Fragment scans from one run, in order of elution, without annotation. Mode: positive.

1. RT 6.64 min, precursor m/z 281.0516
| m/z | rel. int. |
|---|---|
| 123.0073 | 9 |
| 135.1272 | 5 |
| 137.1282 | 4 |
| 139.1719 | 5 |
| 181.1909 | 9 |
| 193.0460 | 9 |
| 205.0996 | 6 |
| 206.1455 | 5 |
| 207.1703 | 14 |
| 217.2207 | 5 |
| 221.1537 | 15 |
| 223.0906 | 8 |
| 235.2644 | 12 |
| 237.1758 | 6 |
| 239.1355 | 7 |
| 245.2801 | 19 |
| 253.1736 | 5 |
| 263.1690 | 100 |
| 264.2082 | 7 |

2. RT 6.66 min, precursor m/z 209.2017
| m/z | rel. int. |
|---|---|
| 113.0747 | 6 |
| 121.0400 | 17 |
| 135.1596 | 13 |
| 139.1524 | 31 |
| 149.0192 | 35 |
| 151.0664 | 13 |
| 152.1059 | 17 |
| 153.1834 | 11 |
| 163.0728 | 12 |
| 167.0682 | 42 |
| 177.1513 | 4 |
| 182.1947 | 34 |
| 191.0554 | 100 |
| 192.2210 | 13 |

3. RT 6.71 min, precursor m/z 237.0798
| m/z | rel. int. |
|---|---|
| 104.1432 | 20 |
| 105.0513 | 7 |
| 109.1352 | 7 |
| 138.1699 | 6 |
| 153.1803 | 6 |
| 167.1906 | 5 |
| 177.1862 | 12 |
| 179.1469 | 26 |
| 191.1299 | 16 |
| 193.1320 | 4 |
| 194.1760 | 5 |
| 195.1060 | 12 |
| 201.1891 | 6 |
| 209.2195 | 18 |
| 219.1254 | 100 |
| 220.2222 | 11 |

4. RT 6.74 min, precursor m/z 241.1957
| m/z | rel. int. |
|---|---|
| 185.1126 | 5 |
| 191.1577 | 24 |
| 209.1429 | 100 |
| 223.1030 | 9 |

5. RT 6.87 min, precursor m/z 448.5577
| m/z | rel. int. |
|---|---|
| 99.1175 | 4 |
| 129.0175 | 30 |
| 131.0100 | 34 |
| 141.0737 | 17 |
| 142.1125 | 8 |
| 148.0555 | 9 |
| 209.2559 | 5 |
| 210.1225 | 6 |
| 289.0508 | 15 |
| 290.1244 | 21 |
| 308.2415 | 5 |
| 348.7556 | 13 |
| 429.4908 | 6 |
| 431.4854 | 100 |
| 439.7688 | 7 |

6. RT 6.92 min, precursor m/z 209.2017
| m/z | rel. int. |
|---|---|
| 100.1021 | 9 |
| 113.1120 | 5 |
| 121.0433 | 14 |
| 124.1457 | 7 |
| 135.1339 | 5 |
| 139.1845 | 27 |
| 149.0851 | 46 |
| 151.1605 | 12 |
| 152.1117 | 16 |
| 153.1704 | 11 |
| 163.0918 | 12 |
| 167.0918 | 38 |
| 182.2209 | 47 |
| 191.0726 | 100 |
| 192.1544 | 9 |

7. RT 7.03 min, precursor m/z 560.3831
| m/z | rel. int. |
|---|---|
| 165.0975 | 6 |
| 235.1890 | 11 |
| 291.2375 | 15 |
| 335.2904 | 7 |
| 417.2084 | 44 |
| 542.5331 | 7 |
| 543.3970 | 100 |

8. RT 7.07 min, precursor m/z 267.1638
| m/z | rel. int. |
|---|---|
| 111.1450 | 4 |
| 123.0692 | 32 |
| 137.1700 | 4 |
| 139.0528 | 6 |
| 163.1754 | 7 |
| 165.1435 | 6 |
| 169.0564 | 59 |
| 177.1551 | 8 |
| 179.1793 | 11 |
| 183.2350 | 5 |
| 191.2020 | 9 |
| 193.1946 | 4 |
| 203.2156 | 12 |
| 205.2030 | 5 |
| 207.1978 | 16 |
| 209.0425 | 26 |
| 211.1578 | 12 |
| 221.2236 | 15 |
| 225.2162 | 7 |
| 231.2730 | 18 |
| 235.1634 | 8 |
| 239.2376 | 6 |
| 249.1661 | 100 |
| 250.3113 | 5 |

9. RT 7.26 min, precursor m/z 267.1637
| m/z | rel. int. |
|---|---|
| 109.0761 | 2 |
| 121.0322 | 1 |
| 123.1184 | 8 |
| 137.1329 | 1 |
| 169.0920 | 12 |
| 177.1771 | 2 |
| 179.0733 | 2 |
| 181.1895 | 1 |
| 191.1691 | 1 |
| 193.1408 | 2 |
| 197.0137 | 1 |
| 203.1857 | 3 |
| 207.1506 | 4 |
| 209.0952 | 7 |
| 211.1437 | 2 |
| 221.2812 | 3 |
| 223.1705 | 1 |
| 225.0655 | 2 |
| 231.2767 | 4 |
| 235.2027 | 2 |
| 239.1826 | 2 |
| 249.1649 | 26 |
| 250.2399 | 2 |
| 267.1604 | 100 |

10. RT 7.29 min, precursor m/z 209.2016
| m/z | rel. int. |
|---|---|
| 124.1655 | 7 |
| 139.1446 | 26 |
| 149.1065 | 46 |
| 151.0999 | 10 |
| 152.1512 | 11 |
| 153.1401 | 11 |
| 163.1169 | 9 |
| 166.1649 | 5 |
| 167.1788 | 36 |
| 173.2134 | 4 |
| 181.1676 | 6 |
| 191.0938 | 100 |
| 192.2305 | 10 |

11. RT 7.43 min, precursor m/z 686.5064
| m/z | rel. int. |
|---|---|
| 255.1792 | 24 |
| 668.5739 | 8 |
| 669.4583 | 100 |

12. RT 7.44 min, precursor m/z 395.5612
| m/z | rel. int. |
|---|---|
| 95.0863 | 100 |

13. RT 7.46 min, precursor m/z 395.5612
| m/z | rel. int. |
|---|---|
| 95.0461 | 92 |
| 96.1018 | 9 |
| 239.1352 | 5 |
| 307.2464 | 6 |
| 335.1125 | 9 |
| 337.2968 | 6 |
| 359.3029 | 4 |
| 377.4051 | 100 |
| 378.1512 | 9 |

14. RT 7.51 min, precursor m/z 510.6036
| m/z | rel. int. |
|---|---|
| 133.0844 | 6 |
| 134.0907 | 5 |
| 162.1111 | 8 |
| 163.1174 | 50 |
| 164.1235 | 32 |
| 191.0903 | 42 |
| 192.0963 | 100 |
| 193.1023 | 36 |
| 210.1293 | 61 |

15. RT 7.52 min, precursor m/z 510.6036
| m/z | rel. int. |
|---|---|
| 163.1180 | 13 |
| 191.0957 | 16 |
| 192.0929 | 36 |
| 193.0663 | 14 |
| 210.0874 | 100 |
| 211.1046 | 7 |
| 490.7234 | 4 |
| 492.6021 | 66 |
| 493.4345 | 5 |

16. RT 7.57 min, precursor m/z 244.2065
| m/z | rel. int. |
|---|---|
| 167.0975 | 2 |
| 168.1321 | 1 |
| 216.0544 | 1 |
| 226.2785 | 10 |
| 227.2017 | 4 |
| 244.2099 | 100 |

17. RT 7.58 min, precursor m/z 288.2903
| m/z | rel. int. |
|---|---|
| 88.1169 | 3 |
| 106.0578 | 12 |
| 121.1132 | 1 |
| 123.1116 | 1 |
| 153.0794 | 1 |
| 165.0599 | 2 |
| 219.2291 | 2 |
| 225.0997 | 1 |
| 227.1729 | 5 |
| 228.2515 | 1 |
| 229.1822 | 1 |
| 231.0275 | 1 |
| 243.2784 | 2 |
| 253.1423 | 2 |
| 260.3162 | 1 |
| 270.1833 | 7 |
| 271.1751 | 14 |
| 288.2868 | 100 |

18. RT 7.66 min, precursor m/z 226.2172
| m/z | rel. int. |
|---|---|
| 100.1342 | 100 |
| 123.1115 | 27 |
| 124.1243 | 7 |
| 136.0936 | 5 |
| 141.1853 | 52 |
| 142.1422 | 6 |
| 150.1448 | 25 |
| 164.0313 | 5 |
| 165.2156 | 6 |
| 166.0911 | 63 |
| 168.1773 | 18 |
| 169.1706 | 9 |
| 170.1969 | 8 |
| 180.0784 | 12 |
| 190.2250 | 5 |
| 209.2596 | 35 |

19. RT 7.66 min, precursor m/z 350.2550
| m/z | rel. int. |
|---|---|
| 115.0940 | 15 |
| 133.1047 | 7 |
| 135.0841 | 4 |
| 143.0891 | 15 |
| 171.1204 | 100 |
| 218.1577 | 7 |
| 350.2550 | 9 |

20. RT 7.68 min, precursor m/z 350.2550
| m/z | rel. int. |
|---|---|
| 143.1047 | 6 |
| 144.1360 | 5 |
| 171.1036 | 100 |
| 218.1287 | 93 |
| 332.3112 | 6 |
| 333.3454 | 6 |

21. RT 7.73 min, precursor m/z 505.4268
| m/z | rel. int. |
|---|---|
| 159.1712 | 6 |
| 188.0752 | 10 |
| 189.0321 | 5 |
| 206.0268 | 23 |
| 429.2317 | 5 |
| 445.1830 | 13 |
| 447.4178 | 100 |
| 461.3689 | 7 |
| 469.5122 | 7 |
| 475.5780 | 4 |
| 476.6746 | 15 |
| 487.4660 | 55 |
| 488.2971 | 31 |

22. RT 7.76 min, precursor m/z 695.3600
| m/z | rel. int. |
|---|---|
| 637.3575 | 14 |
| 639.2537 | 8 |
| 656.6039 | 9 |
| 657.3475 | 8 |
| 658.2537 | 6 |
| 677.4894 | 6 |
| 678.5558 | 4 |
| 686.6780 | 100 |
| 687.3241 | 5 |

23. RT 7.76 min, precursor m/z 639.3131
| m/z | rel. int. |
|---|---|
| 393.0877 | 5 |
| 394.0912 | 8 |
| 395.0928 | 7 |
| 526.1851 | 15 |
| 527.1877 | 30 |
| 582.2485 | 25 |
| 583.2507 | 100 |
| 639.3145 | 16 |

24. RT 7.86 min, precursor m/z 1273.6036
| m/z | rel. int. |
|---|---|
| 525.2128 | 11 |
| 581.2703 | 37 |
| 637.3569 | 100 |

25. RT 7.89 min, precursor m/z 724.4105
| m/z | rel. int. |
|---|---|
| 215.1939 | 6 |
| 253.1968 | 5 |
| 279.1385 | 7 |
| 351.4316 | 8 |
| 431.4631 | 6 |
| 440.3754 | 7 |
| 442.8651 | 12 |
| 453.3724 | 5 |
| 482.2733 | 10 |
| 522.2606 | 7 |
| 532.3649 | 8 |
| 534.3834 | 6 |
| 555.9384 | 12 |
| 592.2794 | 8 |
| 596.2681 | 6 |
| 636.6895 | 23 |
| 637.3212 | 34 |
| 638.3525 | 100 |
| 639.2093 | 15 |
| 650.4676 | 14 |
| 656.5314 | 27 |
| 660.5780 | 7 |
| 664.3499 | 10 |
| 665.4675 | 31 |
| 666.4870 | 10 |
| 668.3297 | 36 |
| 676.4563 | 7 |
| 680.5358 | 12 |
| 690.7454 | 11 |
| 692.6564 | 10 |
| 694.8513 | 21 |
| 696.7059 | 12 |
| 705.4640 | 9 |
| 706.5383 | 60 |
| 707.4671 | 28 |
| 716.1041 | 13 |

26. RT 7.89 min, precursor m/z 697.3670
| m/z | rel. int. |
|---|---|
| 179.8912 | 5 |
| 180.0617 | 4 |
| 313.2730 | 5 |
| 344.8045 | 5 |
| 361.8482 | 5 |
| 483.8248 | 4 |
| 525.1574 | 21 |
| 560.4415 | 4 |
| 581.2495 | 7 |
| 637.3135 | 8 |
| 659.2903 | 100 |
| 660.2958 | 10 |

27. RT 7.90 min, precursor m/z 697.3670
| m/z | rel. int. |
|---|---|
| 637.3592 | 100 |
| 638.3522 | 10 |
| 659.3595 | 35 |
| 660.4249 | 9 |
| 688.4914 | 13 |

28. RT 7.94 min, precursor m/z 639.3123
| m/z | rel. int. |
|---|---|
| 393.0874 | 5 |
| 394.0910 | 8 |
| 395.0923 | 7 |
| 526.1844 | 15 |
| 527.1875 | 31 |
| 582.2479 | 23 |
| 583.2504 | 100 |
| 639.3139 | 15 |

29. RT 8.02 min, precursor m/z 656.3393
| m/z | rel. int. |
|---|---|
| 269.3080 | 12 |
| 600.3928 | 14 |
| 638.4785 | 10 |
| 639.4042 | 100 |

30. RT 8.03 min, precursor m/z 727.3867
| m/z | rel. int. |
|---|---|
| 369.1819 | 8 |
| 613.2712 | 35 |
| 669.3345 | 100 |
| 727.3867 | 37 |

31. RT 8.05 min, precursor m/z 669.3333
| m/z | rel. int. |
|---|---|
| 181.0268 | 21 |
| 245.0949 | 8 |
| 283.1104 | 13 |
| 313.1213 | 33 |
| 369.1842 | 100 |
| 501.1462 | 4 |
| 557.2084 | 54 |
| 613.2715 | 81 |
| 669.3349 | 32 |

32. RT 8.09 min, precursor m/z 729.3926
| m/z | rel. int. |
|---|---|
| 369.1857 | 7 |
| 370.1882 | 10 |
| 558.2121 | 5 |
| 613.2706 | 12 |
| 614.2742 | 45 |
| 615.2781 | 17 |
| 669.3334 | 14 |
| 670.3369 | 100 |
| 671.3402 | 53 |
| 729.3977 | 17 |

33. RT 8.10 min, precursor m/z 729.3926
| m/z | rel. int. |
|---|---|
| 669.4390 | 18 |
| 670.3796 | 100 |
| 671.3414 | 19 |

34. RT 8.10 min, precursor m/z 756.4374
| m/z | rel. int. |
|---|---|
| 369.1847 | 7 |
| 557.2127 | 4 |
| 613.2712 | 40 |
| 669.3344 | 100 |
| 670.3409 | 8 |
| 756.4370 | 26 |

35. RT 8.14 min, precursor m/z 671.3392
| m/z | rel. int. |
|---|---|
| 181.0267 | 26 |
| 182.0299 | 6 |
| 189.0317 | 4 |
| 245.0949 | 8 |
| 246.0977 | 5 |
| 283.1105 | 11 |
| 284.1139 | 10 |
| 313.1211 | 27 |
| 314.1245 | 24 |
| 315.1270 | 7 |
| 369.1842 | 68 |
| 370.1872 | 98 |
| 371.1898 | 34 |
| 557.2087 | 14 |
| 558.2121 | 58 |
| 559.2145 | 34 |
| 613.2706 | 11 |
| 614.2748 | 100 |
| 615.2772 | 77 |
| 671.3400 | 42 |

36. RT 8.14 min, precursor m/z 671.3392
| m/z | rel. int. |
|---|---|
| 370.1888 | 6 |
| 558.2172 | 6 |
| 613.5849 | 19 |
| 614.3400 | 100 |
| 615.1759 | 56 |
| 671.3377 | 6 |

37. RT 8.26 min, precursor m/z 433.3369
| m/z | rel. int. |
|---|---|
| 133.1086 | 7 |
| 136.1064 | 4 |
| 162.1112 | 20 |
| 163.0954 | 4 |
| 163.1173 | 64 |
| 164.1013 | 4 |
| 191.1125 | 8 |
| 192.0965 | 4 |
| 204.0998 | 5 |
| 205.1059 | 100 |
| 206.1119 | 95 |
| 223.1388 | 63 |
| 372.3103 | 6 |
| 373.3165 | 23 |

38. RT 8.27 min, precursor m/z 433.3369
| m/z | rel. int. |
|---|---|
| 205.1553 | 14 |
| 206.1223 | 12 |
| 223.1364 | 100 |
| 372.3410 | 6 |
| 373.3209 | 15 |
| 400.3603 | 22 |
| 401.3060 | 59 |
| 414.3548 | 10 |
| 415.3847 | 18 |

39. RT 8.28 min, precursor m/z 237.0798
| m/z | rel. int. |
|---|---|
| 105.1405 | 7 |
| 109.1420 | 7 |
| 123.1561 | 9 |
| 137.1569 | 6 |
| 149.1386 | 5 |
| 151.1237 | 5 |
| 152.1533 | 5 |
| 177.1448 | 12 |
| 179.1626 | 16 |
| 191.1894 | 9 |
| 195.1641 | 7 |
| 219.1577 | 100 |
| 220.0768 | 8 |
| 237.0818 | 59 |

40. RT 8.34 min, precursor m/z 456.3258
| m/z | rel. int. |
|---|---|
| 371.2211 | 52 |
| 396.2655 | 36 |
| 397.1756 | 26 |
| 421.2954 | 30 |
| 438.2565 | 80 |
| 439.3697 | 100 |

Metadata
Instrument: LTQ Velos ETD
Method: lipidomics LC-MS/MS positive mode
Run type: pooled QC
Study: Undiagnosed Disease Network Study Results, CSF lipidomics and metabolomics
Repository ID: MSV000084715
